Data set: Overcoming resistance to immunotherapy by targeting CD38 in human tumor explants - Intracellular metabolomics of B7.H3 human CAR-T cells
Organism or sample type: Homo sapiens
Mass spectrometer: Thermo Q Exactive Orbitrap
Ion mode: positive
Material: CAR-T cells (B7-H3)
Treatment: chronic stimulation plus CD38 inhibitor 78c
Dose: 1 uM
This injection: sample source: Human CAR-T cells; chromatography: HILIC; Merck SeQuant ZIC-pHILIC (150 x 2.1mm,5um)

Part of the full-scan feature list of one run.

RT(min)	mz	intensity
6.81	243.061	7.4e5
6.81	133.072	5.1e5
6.81	134.081	3.6e5
6.83	145.072	7.8e5
6.83	200.053	7.0e5
6.83	146.045	6.0e5
6.83	249.135	3.8e5
6.89	154.978	2.8e5
6.91	128.954	1.4e6
6.91	203.139	8.0e5
6.91	188.056	4.7e5
6.91	148.097	4.5e5
6.93	146.981	1.4e6
6.93	181.029	8.2e5
6.93	187.108	6.0e5
6.93	218.988	5.3e5
6.93	216.134	3.1e5
6.94	165.051	1.2e6
6.94	170.129	7.9e5
6.94	129.102	7.1e5
6.94	328.161	6.7e5
6.94	225.087	6.3e5
6.94	276.119	5.5e5
6.94	157.134	3.5e5
6.94	183.124	2.9e5
6.94	140.002	2.9e5
6.94	218.114	2.6e5
6.96	196.004	1.4e6
6.96	164.092	8.9e5
6.96	211.012	6.9e5
6.96	125.035	6.7e5
6.96	190.083	4.4e5
6.96	236.065	3.4e5
6.96	361.125	2.9e5
6.98	331.064	1.3e6
6.98	239.107	5.1e5
7.00	280.139	1.6e6
7.00	201.040	1.4e6
7.00	262.129	8.4e5
7.00	362.146	8.1e5
